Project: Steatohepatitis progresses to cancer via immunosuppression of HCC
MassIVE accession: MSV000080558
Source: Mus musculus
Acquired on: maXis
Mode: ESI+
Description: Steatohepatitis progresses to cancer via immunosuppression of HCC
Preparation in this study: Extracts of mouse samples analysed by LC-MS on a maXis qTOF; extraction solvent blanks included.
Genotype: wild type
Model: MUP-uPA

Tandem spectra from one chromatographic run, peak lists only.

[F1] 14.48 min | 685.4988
strong (>30%): 617.5112 618.5135
medium (5-30%): 619.5198 683.5580 685.5006
weak (<5%): 90.9759

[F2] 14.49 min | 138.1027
strong (>30%): 137.1091 138.1008
medium (5-30%): 137.0568 137.1780

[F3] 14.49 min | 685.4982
strong (>30%): 617.5118 618.5114
medium (5-30%): 90.9779 619.5211 683.5107 683.5603
weak (<5%): 620.4196

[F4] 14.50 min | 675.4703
strong (>30%): 80.9508 675.4678
medium (5-30%): 131.0781 203.1308 315.1580 409.7693 433.2598 466.8147 467.3086 617.5177 617.5902 620.4304 660.9355 671.5523 671.6149 672.5177 673.5364 673.5767

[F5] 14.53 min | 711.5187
strong (>30%): 643.5301 644.5306
medium (5-30%): 90.9787 271.8546 645.5345 709.5706
weak (<5%): 709.5186

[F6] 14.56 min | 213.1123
strong (>30%): 130.0880 213.1133
medium (5-30%): 84.0867 97.1019 130.0399 171.0779 196.1239 198.0920
weak (<5%): 131.0895

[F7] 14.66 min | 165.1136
strong (>30%): 148.0891 165.1106
medium (5-30%): 75.0273 107.0626 117.9418 120.0826 121.0788 124.0886 147.0930 149.0836
weak (<5%): 147.9760

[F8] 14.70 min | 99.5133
strong (>30%): 88.0053 97.0101
medium (5-30%): 74.9399 79.0009 79.9976 83.9982 87.0043 89.0043 92.9467 96.0100 98.0100
weak (<5%): 97.0463

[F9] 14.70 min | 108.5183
strong (>30%): 87.0047 96.0108 98.0133
medium (5-30%): 79.0028 88.0049 88.9519 89.0782 89.9509 97.0118 97.9028 98.0948 98.9516 98.9928 100.0193

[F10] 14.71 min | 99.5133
strong (>30%): 88.0062 97.0107 98.0064
medium (5-30%): 77.9999 79.0005 82.9975 83.9993 87.0055 89.0033 96.0103

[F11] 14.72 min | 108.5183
strong (>30%): 78.0006 87.0045 96.0110 98.0149
medium (5-30%): 77.0036 86.0080 86.9892 88.0069 95.0123 95.0320 98.9537 98.9888 100.0145 100.9408 106.9639
weak (<5%): 99.9504

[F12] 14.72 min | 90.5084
strong (>30%): 87.0053 88.0059
medium (5-30%): 78.0002 79.0003

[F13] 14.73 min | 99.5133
strong (>30%): 87.0054 88.0051 96.0101 97.0106
medium (5-30%): 78.0007 79.0020 98.0070
weak (<5%): 89.0023

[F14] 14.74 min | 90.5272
strong (>30%): 87.0052
medium (5-30%): 78.0005 79.0004 88.0050

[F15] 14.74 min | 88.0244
strong (>30%): 78.0016 86.0079
medium (5-30%): 77.0002 78.9989 85.0079

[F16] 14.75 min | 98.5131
strong (>30%): 87.0053 96.0101 97.0100
medium (5-30%): 78.0003 82.9969 86.0102 88.0054 90.9527 95.0099
weak (<5%): 79.0008 88.9551 89.0027

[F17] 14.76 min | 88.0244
strong (>30%): 77.0026 77.9990 86.0072
medium (5-30%): 74.9975

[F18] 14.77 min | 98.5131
strong (>30%): 87.0056 96.0097
medium (5-30%): 78.0018 88.0073 97.0104
weak (<5%): 84.9959

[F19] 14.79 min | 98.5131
strong (>30%): 87.0052 96.0104
medium (5-30%): 78.0001 86.0089 89.0073 97.0103

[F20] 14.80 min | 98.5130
strong (>30%): 87.0055 96.0107
medium (5-30%): 78.0004 86.0064 88.0052 90.0103 90.9495 95.0137 97.0098
weak (<5%): 77.0005 83.0007

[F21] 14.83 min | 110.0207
strong (>30%): 87.0054 96.0101 99.0142
medium (5-30%): 78.0009 86.0067 98.0158
weak (<5%): 97.0105

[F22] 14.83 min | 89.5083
strong (>30%): 87.0056
medium (5-30%): 78.0006 86.0083

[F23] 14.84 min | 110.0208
strong (>30%): 87.0053 96.0104 99.0142
medium (5-30%): 78.0002 86.0082 98.0158 99.9491
weak (<5%): 95.0129

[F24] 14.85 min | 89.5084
strong (>30%): 87.0055
medium (5-30%): 78.0008 86.0079

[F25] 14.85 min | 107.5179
strong (>30%): 77.9990 86.0101 87.0074 93.0214 95.0107
medium (5-30%): 75.0110

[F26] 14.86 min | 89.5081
strong (>30%): 87.0053
medium (5-30%): 78.0002 86.0078

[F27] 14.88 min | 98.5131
strong (>30%): 87.0058 96.0097
medium (5-30%): 78.0009 86.0077 90.9482
weak (<5%): 77.0026

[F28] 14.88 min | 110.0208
strong (>30%): 87.0055 96.0103 99.0141
medium (5-30%): 78.0004 86.0078 98.0159 99.9483
weak (<5%): 82.9978

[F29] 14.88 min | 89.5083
strong (>30%): 87.0056
medium (5-30%): 78.0005 86.0084

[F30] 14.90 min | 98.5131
strong (>30%): 87.0050 96.0103
medium (5-30%): 78.0006 86.0074 95.0136

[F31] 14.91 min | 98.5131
strong (>30%): 87.0056 96.0099
medium (5-30%): 78.0008 86.0080 95.0124

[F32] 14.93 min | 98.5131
strong (>30%): 78.0003 87.0055 96.0100
medium (5-30%): 86.0077 95.0131 97.0101
weak (<5%): 77.0023

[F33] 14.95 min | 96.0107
strong (>30%): 87.0055 96.0102
medium (5-30%): 78.0004 82.9986 86.0089
weak (<5%): 77.0034 85.0086

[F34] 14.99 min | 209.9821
strong (>30%): 84.9617
medium (5-30%): 90.9481 98.0615 106.0380 125.9863 127.9517 131.9731 142.9486 143.9977 150.9401 155.9750 168.9268 182.9481 185.9259 189.9746 204.9498 207.9881 208.1276

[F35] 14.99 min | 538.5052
strong (>30%): 498.5054 509.9985
medium (5-30%): 144.9902 192.9140 276.8833 466.1173 471.8526 475.1173 478.7568 480.4833 489.4966 498.4210 503.4445 507.4958 510.5273 511.5172 515.1489 519.0150

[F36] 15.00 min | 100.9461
strong (>30%): 88.0061 90.9489 97.0115
medium (5-30%): 78.0025 79.0007 79.9967 87.0054 88.0294 89.0053 90.0030 96.0102 98.0096 98.9756 99.0125 100.9454
weak (<5%): 74.9387 94.9470

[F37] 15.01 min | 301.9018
strong (>30%): 180.8827 190.8693 198.8969 202.8905 204.8842 222.8955 226.8871 240.9046 258.8779 260.8739 278.8843 281.8738 296.8923
medium (5-30%): 215.8810 220.9004 238.9114 253.8790 276.8873
